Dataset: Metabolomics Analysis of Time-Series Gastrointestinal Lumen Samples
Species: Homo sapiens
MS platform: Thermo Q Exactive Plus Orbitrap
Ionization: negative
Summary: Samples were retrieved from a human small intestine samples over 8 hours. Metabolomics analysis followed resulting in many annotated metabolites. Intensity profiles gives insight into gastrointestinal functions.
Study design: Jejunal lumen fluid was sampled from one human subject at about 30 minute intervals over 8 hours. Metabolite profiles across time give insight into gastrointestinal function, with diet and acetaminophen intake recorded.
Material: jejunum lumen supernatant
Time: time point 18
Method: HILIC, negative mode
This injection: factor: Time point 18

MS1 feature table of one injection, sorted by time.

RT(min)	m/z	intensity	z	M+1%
8.74	543.2770	9.6e4	1	34
8.74	323.1746	4.1e5	1	11
8.74	100.9320	2.3e5	-	-
8.74	291.0204	1.9e5	1	13
8.74	331.9942	1.1e5	1	15
8.75	337.0257	2.0e5	1	18
8.75	241.0108	1.1e5	-	-
8.75	450.1651	1.1e5	1	17
8.76	218.0795	4.6e5	1	5
8.76	492.2081	3.0e5	1	22
8.76	213.0480	2.6e5	-	-
8.76	357.1769	1.5e5	1	15
8.76	208.0506	1.3e5	1	6
8.76	286.0672	7.5e4	-	-
8.76	203.0192	7.4e4	-	-
8.76	112.9840	5.6e5	-	-
8.76	294.1087	1.2e5	1	11
8.78	116.9269	2.9e5	-	-
8.78	277.1168	1.8e5	-	-
8.78	108.0558	1.8e5	-	-
8.79	75.0294	4.3e5	1	2
8.79	280.1356	2.5e5	-	-
8.79	243.0976	2.3e5	1	12
8.79	228.0979	2.0e5	1	10
8.79	275.1045	1.7e5	1	11
8.79	105.0177	1.4e5	-	-
8.79	272.0856	1.1e5	-	-
8.79	244.9623	4.2e5	-	-
8.79	129.0177	1.3e5	-	-
8.80	147.0283	4.3e5	-	-
8.80	106.0463	3.5e5	-	-
8.80	116.9269	3.4e5	-	-
8.80	231.0588	2.8e5	1	7
8.80	300.1191	1.7e5	1	17
8.80	73.0138	7.5e4	-	-
8.81	75.0295	4.5e5	1	2
8.81	74.0232	2.7e5	-	-
8.81	253.1297	2.4e5	1	14
8.81	302.0649	1.4e5	-	-
8.81	305.0839	1.3e5	-	-
8.81	304.1504	1.2e5	1	8
8.81	220.0814	1.1e5	-	-
8.81	287.1352	1.0e5	-	-
8.81	248.9811	8.9e4	-	-
8.81	223.1003	7.3e4	-	-
8.81	487.1768	3.8e5	1	24
8.81	355.2340	2.3e5	1	18
8.81	165.0113	2.0e5	-	-
8.81	105.0178	1.5e5	-	-
8.81	161.9925	9.4e4	-	-
8.82	428.1395	2.0e5	1	14
8.82	382.1343	1.8e5	1	17
8.82	373.1717	1.2e5	-	-
8.82	572.2296	1.0e5	1	24
8.82	281.0185	1.0e5	-	-
8.82	531.2027	8.8e4	-	-
8.82	332.1454	8.6e4	-	-
8.82	445.1299	8.5e4	1	18
8.83	175.0401	4.8e5	1	5
8.83	172.0213	2.1e5	-	-
8.83	290.1348	2.0e5	-	-
8.83	331.1613	1.5e5	1	14
8.84	446.1501	4.0e5	1	18
8.84	132.8663	2.6e5	-	-
8.84	267.1454	1.7e5	1	12
8.84	105.0177	1.5e5	-	-
8.85	112.9840	5.9e5	-	-
8.85	455.1005	2.1e5	1	15
8.86	341.1077	2.8e5	1	14
8.86	473.1609	2.8e5	1	23
8.86	476.1798	2.3e5	-	-
8.86	404.1033	1.5e5	-	-
8.86	113.0340	1.3e5	-	-
8.86	202.0512	1.2e5	-	-
8.86	199.0323	1.2e5	-	-
8.86	261.0887	9.3e4	-	-
8.86	116.9271	2.6e5	-	-
8.86	148.0566	1.5e5	-	-
8.86	133.0572	1.0e5	-	-
8.86	271.9734	1.0e5	-	-
8.86	115.0466	8.8e4	-	-
8.86	274.9922	8.7e4	-	-
8.86	492.2294	7.5e4	-	-
8.87	493.1922	4.1e5	1	18
8.87	128.0337	1.8e5	-	-
8.87	288.1191	1.4e5	1	12
8.87	303.0990	9.3e4	1	21
8.87	624.2620	7.4e4	-	-
8.88	102.0544	2.8e5	-	-
8.89	532.2059	5.3e5	1	28
8.89	107.0858	4.8e5	1	4
8.89	130.0463	4.5e5	-	-
8.89	133.0651	3.6e5	-	-
8.89	289.9918	3.5e5	-	-
8.89	534.2184	2.5e5	1	24
8.89	132.0588	2.4e5	-	-
8.89	196.9748	1.9e5	-	-
8.89	292.0043	1.7e5	1	17
8.89	325.1428	1.6e5	1	13
8.89	75.0072	1.1e5	-	-
8.89	323.1301	6.4e5	1	14
8.89	128.0337	6.3e5	1	12
8.89	216.0977	5.6e5	1	8
8.89	318.0986	5.4e5	1	15
8.89	147.0477	5.2e5	1	3
8.89	102.0544	5.0e5	-	-
8.89	130.0462	4.7e5	-	-
8.89	320.1113	3.1e5	-	-
8.89	488.1607	2.6e5	1	19
8.89	343.0993	2.2e5	1	22
8.89	529.1871	2.1e5	1	22
8.89	191.0183	2.0e5	-	-
8.89	345.1120	2.0e5	1	15
8.89	353.0867	1.8e5	-	-
8.89	171.0050	9.7e4	-	-
8.89	248.9889	9.2e4	-	-
8.89	186.9882	8.9e4	-	-
8.89	157.9297	8.0e4	-	-
8.90	342.0933	1.1e5	-	-
8.90	116.0238	8.4e4	-	-
8.91	89.0229	3.3e5	-	-
8.91	340.0805	2.0e5	1	16
8.91	149.0969	1.8e5	-	-
8.91	131.0446	5.4e5	-	-
8.91	286.9729	1.5e5	1	16
8.91	315.0800	1.1e5	-	-
8.92	219.0635	7.2e4	-	-
8.92	105.0733	5.9e5	-	-
8.92	217.0510	1.5e5	-	-
8.92	171.0451	9.8e4	-	-
8.93	105.0177	1.5e5	-	-
8.93	214.0321	8.6e4	-	-
8.94	116.9269	2.8e5	-	-
8.94	239.0330	9.7e4	-	-
8.94	207.0221	8.4e4	-	-
8.94	547.2353	7.9e4	1	26
8.95	61.9868	1.3e5	-	-
8.95	258.1086	1.3e5	-	-
8.95	145.0603	1.0e5	-	-
8.95	174.0870	3.2e5	-	-
8.95	217.0286	2.7e5	-	-
8.95	132.8662	2.7e5	-	-
8.95	105.0177	2.3e5	-	-
8.95	131.0810	1.6e5	-	-
8.96	553.2249	4.3e5	1	24
8.96	561.2133	1.5e5	1	28
8.96	143.0333	1.2e5	-	-
8.96	513.1612	8.4e4	1	27
8.97	517.1871	3.6e5	1	24
8.97	113.0227	2.6e5	-	-
8.97	73.0278	1.5e5	-	-
8.97	516.2032	1.5e5	1	15
8.97	390.8691	1.1e5	-	-
8.97	456.1040	7.9e4	-	-
8.97	147.0283	3.1e5	-	-
8.97	473.1609	1.9e5	1	22
8.97	83.0121	1.4e5	-	-
8.97	78.9574	8.9e4	-	-
8.97	61.7961	8.4e4	-	-
8.98	100.9320	3.3e5	-	-
8.98	119.0332	2.2e5	-	-
8.98	476.1797	1.5e5	-	-
8.98	195.0496	7.2e4	-	-
8.99	115.9191	1.4e5	-	-
8.99	202.0820	7.7e4	-	-
8.99	544.1980	7.4e4	-	-
9.00	449.1685	3.4e5	-	-
9.00	161.0053	2.7e5	-	-
9.00	264.0795	1.7e5	-	-
9.01	119.0332	5.6e5	-	-
9.01	387.1676	1.7e5	-	-
9.01	85.0278	1.6e5	-	-
9.02	387.1592	2.8e5	-	-
9.02	246.1082	1.1e5	-	-
9.02	387.1842	7.7e4	-	-
9.03	99.0071	1.0e5	-	-
9.03	431.1390	2.8e5	1	17
9.03	446.1493	2.2e5	-	-
9.03	405.1060	1.9e5	-	-
9.03	132.9218	1.0e5	-	-
9.04	75.0072	1.2e5	-	-
9.04	490.2148	1.1e5	-	-
9.04	448.1372	1.5e5	-	-
9.04	229.9360	1.4e5	-	-
9.04	98.9052	1.1e5	-	-
9.05	426.1239	5.0e5	-	-
9.05	138.0181	7.7e4	-	-
9.06	686.2314	1.1e5	-	-
9.06	492.2069	7.7e4	-	-
9.06	385.0251	2.1e5	-	-
9.06	389.2172	2.1e5	-	-
9.06	90.7555	9.4e4	-	-
9.07	133.0490	3.8e5	-	-
9.07	75.9141	3.0e5	-	-
9.07	95.0122	2.8e5	-	-
9.07	267.0712	1.7e5	-	-
9.07	170.8061	7.8e4	-	-
9.08	125.0228	6.1e5	-	-
9.08	131.0334	4.4e5	-	-
9.08	85.2782	3.9e5	-	-
